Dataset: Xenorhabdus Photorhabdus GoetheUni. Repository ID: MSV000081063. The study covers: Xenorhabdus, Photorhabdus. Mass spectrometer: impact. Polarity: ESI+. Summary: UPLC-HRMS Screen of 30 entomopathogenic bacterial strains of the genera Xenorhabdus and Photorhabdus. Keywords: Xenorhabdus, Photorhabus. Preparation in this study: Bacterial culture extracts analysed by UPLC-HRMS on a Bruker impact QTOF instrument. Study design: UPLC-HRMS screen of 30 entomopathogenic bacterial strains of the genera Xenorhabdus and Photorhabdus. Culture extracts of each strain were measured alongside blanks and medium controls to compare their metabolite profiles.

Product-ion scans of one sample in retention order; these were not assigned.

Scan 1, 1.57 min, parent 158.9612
130.065[100%]
117.057[62%]
115.053[55%]
144.079[52%]
117.069[36%]
132.079[31%]
142.064[25%]
143.072[22%]
103.051[22%]
145.084[18%]
155.062[15%]
140.047[13%]
118.060[13%]
128.050[12%]
131.069[12%]
105.069[9%]
157.077[9%]
101.055[9%]

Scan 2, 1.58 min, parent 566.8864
188.072[100%]
205.098[52%]
146.057[23%]
341.053[19%]
102.126[18%]
144.083[17%]
102.052[16%]
369.274[16%]
140.066[15%]
132.045[15%]
316.101[15%]
118.059[14%]
295.138[14%]
357.161[14%]
110.068[14%]
145.082[14%]
353.273[13%]
158.912[13%]

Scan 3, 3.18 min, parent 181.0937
125.070[100%]
181.096[85%]
97.967[64%]
153.102[46%]
115.055[19%]
98.056[15%]
140.108[15%]
101.947[14%]
95.970[12%]
139.962[12%]
99.053[11%]
133.062[11%]
141.957[11%]
128.939[10%]
119.049[10%]
137.068[10%]
121.065[9%]
135.089[9%]

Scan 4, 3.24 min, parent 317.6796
136.075[100%]
129.101[98%]
157.083[27%]
119.048[27%]
102.053[27%]
173.128[26%]
130.049[23%]
188.070[18%]
256.166[18%]
110.069[18%]
130.063[16%]
142.084[16%]
244.129[16%]
148.060[13%]
120.081[13%]
227.103[12%]
146.061[12%]
185.079[11%]

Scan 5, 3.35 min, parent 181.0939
181.097[100%]
125.070[100%]
97.967[14%]
153.102[13%]
98.058[9%]
126.073[8%]
151.084[6%]
97.075[4%]
128.056[4%]
111.056[4%]
112.111[3%]
114.089[3%]
136.100[3%]
124.075[3%]
95.972[3%]
110.095[3%]
135.091[3%]
109.086[3%]

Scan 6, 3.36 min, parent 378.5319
233.129[100%]
261.122[78%]
110.068[61%]
244.165[52%]
129.102[50%]
136.075[49%]
186.123[48%]
363.176[42%]
155.080[40%]
116.072[38%]
314.173[35%]
175.117[33%]
214.120[33%]
120.079[30%]
376.177[30%]
273.143[27%]
213.121[26%]
106.046[26%]

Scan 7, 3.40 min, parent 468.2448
229.100[100%]
244.128[76%]
243.132[67%]
363.174[61%]
129.101[57%]
314.172[56%]
350.218[46%]
181.097[45%]
385.188[45%]
385.693[41%]
229.153[36%]
217.117[35%]
420.225[35%]
237.133[35%]
357.155[33%]
101.070[33%]
419.721[30%]
386.193[30%]

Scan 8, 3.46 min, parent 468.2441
217.119[100%]
181.097[79%]
229.101[78%]
236.045[75%]
465.250[66%]
110.070[59%]
363.171[50%]
371.193[47%]
445.221[43%]
452.243[42%]
302.171[41%]
410.216[40%]
465.905[40%]
444.219[39%]
399.212[38%]
244.132[37%]
315.174[37%]
419.720[37%]

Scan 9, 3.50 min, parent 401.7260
244.129[100%]
147.075[37%]
136.075[29%]
299.207[25%]
227.102[18%]
129.101[13%]
396.258[13%]
130.049[12%]
281.198[12%]
183.150[9%]
261.123[9%]
245.131[8%]
181.133[7%]
229.154[7%]
233.128[6%]
401.727[6%]
300.207[6%]
181.098[5%]

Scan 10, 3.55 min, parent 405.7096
136.074[100%]
244.129[54%]
405.710[38%]
147.076[20%]
129.100[12%]
181.098[11%]
147.044[9%]
245.131[8%]
137.078[7%]
130.049[7%]
391.196[6%]
397.196[6%]
227.103[6%]
120.080[6%]
119.047[5%]
292.129[5%]
110.071[4%]
397.699[4%]

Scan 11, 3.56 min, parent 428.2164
422.214[100%]
380.172[63%]
217.118[54%]
314.170[39%]
422.882[32%]
244.130[20%]
380.672[18%]
428.214[16%]
356.181[14%]
314.833[14%]
296.159[13%]
269.109[12%]
183.149[11%]
203.101[10%]
197.127[10%]
101.069[9%]
363.178[9%]
323.828[9%]

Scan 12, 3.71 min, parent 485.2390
245.130[100%]
244.129[99%]
341.182[80%]
217.134[59%]
485.244[29%]
422.212[27%]
314.171[25%]
380.172[23%]
129.100[20%]
213.123[20%]
342.183[19%]
110.069[18%]
246.129[14%]
414.698[13%]
482.744[12%]
136.073[12%]
380.674[12%]
419.721[11%]

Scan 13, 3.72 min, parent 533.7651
217.117[100%]
314.172[65%]
530.295[62%]
244.127[52%]
263.138[50%]
531.263[46%]
398.179[44%]
530.811[44%]
531.319[44%]
155.081[39%]
381.170[38%]
524.926[37%]
530.758[37%]
235.118[36%]
233.124[35%]
372.657[35%]
312.192[33%]
380.863[32%]

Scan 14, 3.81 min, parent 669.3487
244.129[100%]
504.244[34%]
233.128[12%]
147.075[11%]
261.123[9%]
268.165[6%]
407.192[3%]
227.102[3%]
171.113[2%]
143.117[2%]
500.269[2%]

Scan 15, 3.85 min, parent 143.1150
117.068[100%]
128.050[54%]
116.058[33%]
97.028[25%]
115.050[24%]
119.048[22%]
101.055[22%]
102.047[21%]
108.956[21%]
104.047[19%]
127.054[18%]
118.065[17%]
98.976[16%]
126.937[16%]
129.048[16%]
126.963[15%]
95.122[7%]
103.062[6%]

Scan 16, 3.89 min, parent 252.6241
120.079[100%]
110.070[58%]
103.053[30%]
129.100[19%]
95.058[12%]
156.076[7%]
130.086[6%]
138.063[6%]
107.047[5%]
203.087[5%]
115.086[5%]
166.060[5%]
115.052[5%]
121.082[4%]
108.078[4%]
178.134[4%]
124.110[4%]
193.170[4%]

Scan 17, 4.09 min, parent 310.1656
244.165[100%]
104.051[86%]
217.133[26%]
147.112[25%]
120.080[18%]
129.101[17%]
251.122[16%]
245.129[13%]
130.049[13%]
245.168[13%]
226.155[12%]
245.148[11%]
279.116[10%]
130.085[9%]
286.166[6%]
206.100[5%]
244.130[5%]
116.070[5%]

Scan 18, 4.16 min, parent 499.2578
314.171[100%]
217.119[53%]
474.207[22%]
328.680[19%]
490.255[17%]
391.203[15%]
244.129[14%]
315.172[13%]
129.101[13%]
211.144[12%]
296.160[9%]
342.677[9%]
496.759[8%]
475.213[8%]
391.704[7%]
120.078[7%]
390.753[7%]
266.125[7%]

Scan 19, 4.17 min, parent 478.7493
251.150[100%]
211.144[88%]
369.729[64%]
129.101[62%]
244.164[62%]
478.749[62%]
110.069[52%]
229.155[45%]
173.127[42%]
223.155[41%]
185.163[41%]
475.920[40%]
120.080[40%]
136.074[38%]
213.160[36%]
201.122[33%]
476.759[33%]
477.243[32%]

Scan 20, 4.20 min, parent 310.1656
244.165[100%]
104.051[85%]
147.112[22%]
217.133[19%]
129.101[18%]
120.080[17%]
226.154[13%]
251.121[12%]
245.128[12%]
245.168[11%]
130.085[10%]
245.148[10%]
201.123[8%]
130.049[8%]
279.116[8%]
286.165[5%]
101.106[5%]
116.069[5%]

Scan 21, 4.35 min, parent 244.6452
154.073[100%]
120.079[99%]
217.133[27%]
172.111[17%]
98.058[17%]
153.064[11%]
155.076[10%]
121.082[8%]
148.075[7%]
131.048[6%]
173.115[5%]
103.052[5%]
105.068[5%]
126.077[4%]
218.136[4%]
125.070[3%]
112.025[3%]

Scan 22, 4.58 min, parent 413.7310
116.069[100%]
342.202[34%]
155.080[30%]
413.733[22%]
127.085[18%]
245.128[16%]
302.150[15%]
120.079[15%]
129.101[13%]
110.069[11%]
342.706[9%]
356.202[9%]
244.129[9%]
226.155[7%]
412.231[6%]
240.158[6%]
410.251[6%]
229.154[6%]

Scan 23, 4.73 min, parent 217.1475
110.070[100%]
95.059[26%]
178.135[17%]
167.061[15%]
111.076[15%]
214.070[15%]
98.059[14%]
197.067[14%]
173.079[13%]
148.085[12%]
181.137[12%]
121.050[11%]
184.157[11%]
155.067[11%]
191.116[11%]
127.086[10%]
194.945[10%]
179.138[10%]

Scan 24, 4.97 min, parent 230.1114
159.044[100%]
131.048[64%]
181.097[43%]
215.105[39%]
103.053[36%]
133.064[30%]
158.079[28%]
149.059[28%]
97.967[25%]
110.068[19%]
107.059[18%]
128.938[18%]
183.055[18%]
127.081[18%]
228.124[18%]
143.060[17%]
140.069[16%]
145.061[16%]

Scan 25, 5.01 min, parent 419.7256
230.113[100%]
337.223[25%]
365.218[23%]
155.080[12%]
217.133[11%]
213.087[11%]
183.149[10%]
399.202[10%]
231.116[10%]
245.128[9%]
252.134[9%]
133.060[6%]
366.221[5%]
338.226[4%]
240.170[4%]
400.206[2%]

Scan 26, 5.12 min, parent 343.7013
229.154[100%]
214.129[49%]
142.096[34%]
116.069[22%]
156.094[18%]
112.086[14%]
230.159[13%]
197.103[12%]
155.080[11%]
120.080[11%]
136.075[11%]
110.070[11%]
169.108[11%]
215.135[10%]
311.181[10%]
183.148[8%]
157.106[8%]
217.132[8%]

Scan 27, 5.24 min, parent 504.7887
230.113[100%]
231.116[10%]
116.069[7%]
468.245[6%]
213.086[6%]
226.118[5%]
173.128[4%]
339.201[4%]
504.790[4%]
229.096[3%]
229.154[3%]
133.060[3%]
438.272[2%]
325.187[2%]
329.181[2%]
197.128[2%]

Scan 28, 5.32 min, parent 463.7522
245.113[100%]
197.128[11%]
246.116[10%]
169.133[10%]
455.265[7%]
342.182[6%]
101.069[5%]
441.248[5%]
227.102[5%]
120.079[4%]
341.700[4%]
116.069[4%]
217.133[3%]
427.270[3%]
148.059[3%]
229.153[3%]
209.092[3%]
358.212[3%]

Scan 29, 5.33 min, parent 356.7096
116.069[100%]
269.107[46%]
229.154[41%]
155.104[15%]
240.145[15%]
110.070[14%]
166.061[11%]
261.134[9%]
252.080[9%]
120.078[7%]
270.109[6%]
241.112[6%]
263.141[6%]
279.145[6%]
223.119[6%]
211.144[5%]
251.151[5%]
337.199[5%]

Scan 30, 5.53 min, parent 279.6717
110.071[100%]
201.049[50%]
120.079[43%]
251.150[40%]
192.089[39%]
223.154[33%]
111.079[32%]
203.086[31%]
205.101[27%]
220.090[26%]
130.106[24%]
147.119[22%]
115.053[21%]
109.099[21%]
115.087[21%]
129.099[21%]
185.162[20%]
139.109[20%]

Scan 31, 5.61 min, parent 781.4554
229.155[100%]
213.122[99%]
263.139[90%]
230.112[85%]
245.127[66%]
116.070[55%]
217.133[51%]
360.190[44%]
136.074[43%]
781.460[38%]
244.130[35%]
365.218[33%]
326.208[31%]
215.140[27%]
218.136[27%]
211.144[26%]
244.166[26%]
120.080[25%]

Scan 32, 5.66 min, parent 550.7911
230.113[100%]
365.217[13%]
235.144[11%]
231.116[10%]
337.223[10%]
316.150[9%]
263.139[9%]
419.726[7%]
136.074[6%]
213.086[6%]
245.128[6%]
217.133[4%]
199.144[4%]
550.793[4%]
171.149[4%]
116.069[4%]
420.228[3%]
449.738[3%]

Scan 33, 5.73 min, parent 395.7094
229.154[100%]
136.074[75%]
261.124[55%]
245.128[52%]
217.133[43%]
120.079[40%]
116.069[40%]
155.081[32%]
233.128[31%]
318.145[23%]
185.165[21%]
302.149[17%]
197.128[16%]
330.164[15%]
391.197[15%]
383.227[14%]
286.176[13%]
110.069[12%]

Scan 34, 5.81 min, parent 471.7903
116.069[100%]
471.792[38%]
229.154[16%]
414.261[9%]
400.263[9%]
386.740[9%]
117.073[8%]
171.112[7%]
357.719[6%]
183.148[6%]
343.722[5%]
259.145[5%]
244.129[5%]
245.129[5%]
215.138[5%]
263.138[5%]
120.080[5%]
115.086[5%]

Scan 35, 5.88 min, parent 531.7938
215.138[100%]
426.745[32%]
229.154[30%]
417.739[28%]
116.069[26%]
427.247[14%]
326.209[14%]
183.113[13%]
418.241[12%]
216.141[11%]
244.130[10%]
211.108[9%]
368.207[8%]
316.187[8%]
409.246[7%]
308.160[7%]
187.107[7%]
310.674[6%]

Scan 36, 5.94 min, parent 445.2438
136.074[100%]
229.154[98%]
235.144[94%]
383.229[90%]
399.202[45%]
263.139[44%]
245.128[35%]
217.133[28%]
286.176[27%]
155.081[20%]
384.231[16%]
236.147[12%]
314.178[12%]
230.157[11%]
400.205[10%]
137.078[8%]
360.191[8%]
264.142[7%]

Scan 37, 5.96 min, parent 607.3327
230.113[100%]
492.798[35%]
200.139[26%]
116.069[26%]
229.155[20%]
326.206[19%]
493.298[16%]
231.116[12%]
228.134[12%]
136.073[12%]
365.219[12%]
183.149[10%]
211.143[10%]
435.264[9%]
493.800[9%]
215.138[8%]
213.160[8%]
594.323[8%]

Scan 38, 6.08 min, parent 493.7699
116.069[100%]
235.143[22%]
365.218[16%]
136.074[14%]
263.139[14%]
229.154[14%]
337.223[12%]
399.203[11%]
245.128[8%]
183.149[7%]
480.279[7%]
217.133[6%]
155.080[6%]
422.243[5%]
379.697[5%]
171.149[5%]
383.230[5%]
360.191[4%]

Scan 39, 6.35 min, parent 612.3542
344.181[100%]
199.144[58%]
298.212[38%]
227.103[21%]
171.149[18%]
345.185[17%]
245.113[16%]
229.154[15%]
583.324[14%]
118.085[10%]
199.107[7%]
584.328[7%]
229.118[7%]
200.147[7%]
553.817[6%]
326.206[6%]
463.753[6%]
342.180[6%]

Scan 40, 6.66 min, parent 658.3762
245.113[100%]
583.324[24%]
573.850[20%]
523.816[18%]
573.348[16%]
414.217[15%]
246.115[12%]
658.381[10%]
524.317[10%]
116.069[9%]
326.209[9%]
424.747[9%]
584.326[8%]
342.183[8%]
229.155[7%]
455.265[7%]
474.284[7%]
414.719[6%]

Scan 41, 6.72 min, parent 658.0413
245.113[100%]
583.327[22%]
326.206[20%]
244.128[16%]
414.222[16%]
229.155[16%]
573.855[15%]
658.049[15%]
573.348[12%]
523.817[10%]
376.186[10%]
414.727[9%]
574.354[9%]
116.069[8%]
474.283[8%]
584.320[8%]
360.192[7%]
215.138[7%]

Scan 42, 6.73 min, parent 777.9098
344.181[100%]
508.275[92%]
607.344[68%]
409.208[57%]
230.113[36%]
326.209[32%]
245.113[31%]
583.323[29%]
345.182[27%]
229.154[22%]
608.348[20%]
509.280[20%]
480.282[17%]
215.138[17%]
777.908[17%]
227.103[16%]
213.123[13%]
410.210[13%]

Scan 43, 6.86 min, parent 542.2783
136.074[100%]
337.223[79%]
485.735[58%]
528.282[56%]
284.160[55%]
437.210[51%]
183.148[46%]
528.784[46%]
155.080[40%]
213.085[36%]
475.220[35%]
312.153[30%]
542.279[28%]
437.714[24%]
229.152[24%]
215.140[24%]
365.220[23%]
245.117[21%]

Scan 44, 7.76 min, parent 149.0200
149.022[100%]
121.039[86%]
121.027[63%]
95.050[21%]
109.009[19%]
105.068[17%]
133.070[17%]
111.044[15%]
99.947[14%]
115.007[14%]
122.042[14%]
136.063[14%]
127.971[13%]
128.939[12%]
120.995[5%]
145.963[5%]
104.997[4%]

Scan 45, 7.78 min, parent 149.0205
121.038[100%]
149.024[29%]
105.043[12%]
133.012[11%]
117.055[10%]
111.041[9%]
101.038[9%]
132.053[8%]
130.954[8%]
118.059[7%]
108.903[7%]
120.969[4%]
121.916[3%]

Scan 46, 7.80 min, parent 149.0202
121.038[100%]
149.021[79%]
118.062[21%]
122.028[20%]
114.997[17%]
117.944[17%]
119.059[17%]
95.047[16%]
135.092[16%]
107.048[14%]
109.098[14%]
116.058[14%]
95.083[13%]
128.982[12%]
129.068[12%]
115.029[10%]
104.050[9%]
121.137[9%]

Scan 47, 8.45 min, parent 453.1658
453.172[100%]
133.084[42%]
185.078[28%]
177.110[23%]
190.118[22%]
131.087[21%]
124.080[18%]
325.720[15%]
170.062[14%]
116.081[14%]
145.062[14%]
215.965[14%]
311.998[14%]
311.132[13%]
384.197[13%]
395.306[13%]
431.743[13%]
129.125[13%]

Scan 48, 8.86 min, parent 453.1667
453.167[100%]
354.188[15%]
391.223[10%]
128.021[10%]
131.052[10%]
184.888[9%]
248.161[9%]
250.195[9%]
345.225[9%]
225.108[9%]
317.171[9%]
399.264[8%]
102.062[8%]
182.891[8%]
197.119[8%]
210.100[8%]
101.058[7%]
151.063[7%]

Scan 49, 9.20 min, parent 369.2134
369.215[100%]
268.263[83%]
269.268[15%]
97.101[4%]
255.000[4%]
109.010[3%]
196.165[3%]
253.221[3%]
134.089[3%]
271.338[3%]
260.909[3%]
348.103[3%]
105.064[3%]
115.084[3%]
255.146[3%]
157.082[3%]
271.174[3%]
302.114[3%]

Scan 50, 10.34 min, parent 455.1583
455.159[100%]
119.084[93%]
135.078[24%]
120.087[18%]
107.085[18%]
371.162[14%]
136.083[4%]
165.031[3%]
157.083[3%]
372.167[3%]
263.124[3%]
301.104[3%]
121.089[3%]
101.095[3%]
420.187[3%]
103.053[2%]
107.967[2%]
149.019[2%]

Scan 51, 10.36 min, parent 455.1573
455.159[100%]
119.085[80%]
120.088[23%]
135.079[18%]
371.161[12%]
107.085[10%]
107.964[8%]
263.129[7%]
136.081[6%]
435.167[5%]
372.171[4%]
313.272[4%]
166.036[3%]
282.277[3%]
419.181[3%]
124.018[3%]
98.917[3%]
252.876[3%]

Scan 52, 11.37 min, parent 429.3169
429.318[100%]
309.278[25%]
310.280[8%]
133.084[4%]
129.987[3%]
226.953[3%]
158.964[3%]
239.150[3%]
267.163[2%]
285.174[2%]
307.223[2%]
197.127[1%]
151.096[1%]
425.326[1%]
311.288[1%]
303.187[1%]
245.962[1%]
134.087[1%]

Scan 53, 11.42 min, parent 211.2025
98.058[100%]
154.075[45%]
120.948[28%]
146.023[27%]
149.971[27%]
158.953[27%]
136.048[26%]
166.984[26%]
193.077[26%]
110.059[26%]
139.977[26%]
120.079[25%]
162.001[25%]
169.076[23%]
138.127[23%]
132.003[21%]
135.101[21%]
96.080[20%]

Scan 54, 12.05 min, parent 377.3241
107.965[100%]
151.095[49%]
133.088[42%]
222.145[42%]
238.140[41%]
158.960[33%]
157.083[28%]
95.032[27%]
175.951[23%]
164.103[23%]
137.130[20%]
121.099[19%]
181.987[18%]
294.332[18%]
250.178[18%]
194.959[16%]
100.074[16%]
222.830[16%]

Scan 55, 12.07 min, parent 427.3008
427.302[100%]
158.964[7%]
226.951[5%]
107.965[3%]
425.292[2%]
314.275[2%]
293.215[2%]
311.291[2%]
240.240[2%]
313.812[2%]
297.136[2%]
201.006[2%]
301.135[1%]
151.110[1%]
227.955[1%]
344.171[1%]
203.904[1%]
255.117[1%]

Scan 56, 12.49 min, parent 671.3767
141.112[100%]
112.085[22%]
119.084[17%]
531.273[12%]
133.084[7%]
459.281[7%]
142.115[6%]
532.276[5%]
98.069[5%]
263.128[4%]
133.064[3%]
177.112[3%]
267.122[3%]
397.199[2%]
120.087[2%]
601.327[2%]

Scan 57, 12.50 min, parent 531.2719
119.084[100%]
133.064[13%]
120.088[10%]
263.128[8%]
135.079[3%]
141.112[3%]
531.274[3%]
129.053[2%]

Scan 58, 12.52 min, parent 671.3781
141.112[100%]
323.185[19%]
112.085[17%]
531.273[16%]
267.122[16%]
119.084[16%]
133.085[9%]
532.276[7%]
433.186[6%]
142.116[6%]
415.176[6%]
545.311[5%]
527.299[5%]
489.248[5%]
98.070[5%]
459.280[4%]
471.239[4%]
324.187[4%]

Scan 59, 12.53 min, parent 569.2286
569.232[100%]
133.085[62%]
226.950[52%]
177.113[30%]
301.211[28%]
477.170[23%]
371.225[17%]
478.176[17%]
313.275[15%]
158.964[14%]
119.084[13%]
180.096[13%]
321.236[11%]
479.164[11%]
447.151[11%]
565.378[10%]
372.224[10%]
95.082[10%]

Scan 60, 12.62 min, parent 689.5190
354.269[100%]
353.266[71%]
355.272[63%]
359.244[25%]
360.242[12%]
359.745[10%]
356.275[9%]
313.273[9%]
239.236[6%]
524.383[6%]
525.382[4%]
360.743[4%]
524.885[4%]
331.283[3%]
479.250[3%]
361.242[3%]
525.884[2%]
240.130[2%]

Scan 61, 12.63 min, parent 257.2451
126.965[100%]
190.000[87%]
157.975[78%]
158.984[59%]
148.973[57%]
145.961[49%]
95.085[41%]
135.966[34%]
118.964[33%]
147.956[31%]
115.962[31%]
176.980[30%]
116.968[29%]
160.977[27%]
159.973[23%]
178.977[22%]
127.975[22%]
109.100[20%]

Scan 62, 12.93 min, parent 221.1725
96.935[100%]
97.943[32%]
137.966[25%]
141.935[23%]
138.968[19%]
98.958[19%]
121.063[18%]
155.972[18%]
119.049[17%]
125.952[16%]
156.975[15%]
159.944[15%]
112.952[12%]
114.949[12%]
177.959[12%]
95.083[11%]
97.063[11%]
110.967[11%]

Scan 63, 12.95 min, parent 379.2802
379.281[100%]
107.965[19%]
106.948[12%]
95.084[10%]
99.123[10%]
136.119[9%]
158.011[8%]
165.900[7%]
198.977[7%]
112.086[7%]
248.244[7%]
140.071[6%]
253.796[6%]
128.948[6%]
155.010[6%]
246.839[6%]
251.021[6%]
258.001[6%]

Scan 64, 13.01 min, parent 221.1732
96.935[100%]
137.963[99%]
97.944[78%]
114.947[68%]
95.084[55%]
107.084[47%]
115.944[39%]
155.972[32%]
126.966[30%]
97.063[29%]
141.933[26%]
116.960[24%]
190.996[23%]
97.046[22%]
176.997[22%]
101.941[21%]
121.102[21%]
125.950[20%]

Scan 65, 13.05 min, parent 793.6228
221.175[100%]
250.177[78%]
266.173[24%]
222.179[17%]
362.303[12%]
408.308[11%]
220.167[10%]
251.181[10%]
178.120[8%]
206.150[7%]
150.088[5%]
248.161[5%]
267.176[5%]
249.168[4%]
363.307[4%]
164.105[3%]
409.311[3%]
192.136[3%]

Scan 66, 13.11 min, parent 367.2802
367.279[100%]
129.986[26%]
195.065[19%]
133.103[16%]
177.012[14%]
122.109[14%]
151.091[14%]
211.167[14%]
159.120[13%]
254.253[13%]
327.210[13%]
109.099[13%]
211.900[13%]
329.292[13%]
107.967[13%]
117.092[12%]
204.976[12%]
223.101[12%]

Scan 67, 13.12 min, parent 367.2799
367.282[100%]
365.136[12%]
112.026[7%]
178.044[7%]
128.956[7%]
298.804[7%]
236.983[6%]
109.099[6%]
157.012[6%]
184.887[6%]
231.106[6%]
132.101[5%]
223.046[5%]
227.950[5%]
154.986[5%]
161.093[5%]
364.195[5%]
233.096[5%]

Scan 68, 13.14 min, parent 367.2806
367.281[100%]
158.964[13%]
201.074[12%]
139.044[11%]
97.100[10%]
130.978[10%]
148.920[10%]
203.907[10%]
149.009[9%]
151.096[9%]
127.149[9%]
240.945[9%]
255.898[9%]
363.189[9%]
331.176[8%]
356.069[8%]
163.055[8%]
101.068[8%]

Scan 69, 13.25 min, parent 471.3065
129.987[100%]
133.089[31%]
197.975[29%]
468.514[27%]
177.111[21%]
173.005[19%]
198.965[18%]
192.941[17%]
413.798[17%]
128.952[17%]
200.953[16%]
405.231[15%]
157.079[15%]
158.963[15%]
353.812[15%]
287.177[15%]
467.207[15%]
291.889[14%]

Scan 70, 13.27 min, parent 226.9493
96.936[100%]
114.946[75%]
137.962[52%]
97.942[40%]
165.055[32%]
126.966[29%]
128.963[26%]
155.972[24%]
119.046[23%]
132.956[20%]
108.959[19%]
140.069[19%]
224.233[18%]
105.069[17%]
159.948[17%]
142.953[17%]
137.133[16%]
139.963[16%]

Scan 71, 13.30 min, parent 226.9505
137.963[100%]
96.935[97%]
114.947[79%]
141.933[52%]
159.945[46%]
129.968[35%]
109.969[34%]
132.956[33%]
107.948[30%]
134.981[30%]
126.966[28%]
161.971[26%]
155.969[25%]
98.958[25%]
99.966[25%]
225.241[24%]
119.047[21%]
128.107[21%]

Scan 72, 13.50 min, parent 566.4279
387.276[100%]
387.778[49%]
388.273[39%]
226.951[27%]
254.145[25%]
388.777[24%]
389.274[12%]
241.022[9%]
507.286[7%]
362.929[7%]
255.143[7%]
267.269[6%]
95.084[5%]
109.100[5%]
433.246[4%]
257.139[4%]
435.244[4%]
256.145[4%]

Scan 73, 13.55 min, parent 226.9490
96.936[100%]
128.962[55%]
126.967[50%]
114.946[41%]
141.932[33%]
137.963[32%]
184.890[30%]
152.947[26%]
161.941[23%]
115.944[21%]
98.936[19%]
115.961[19%]
143.962[18%]
169.942[18%]
132.983[18%]
224.127[17%]
116.947[17%]
97.940[16%]

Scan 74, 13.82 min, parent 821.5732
141.112[100%]
119.084[54%]
112.085[35%]
722.498[14%]
681.470[12%]
98.069[6%]
120.088[6%]
682.474[6%]
723.501[6%]
142.115[6%]
133.064[5%]
679.457[5%]
146.095[4%]
226.950[4%]
588.427[3%]
413.323[3%]
545.383[2%]
111.043[2%]
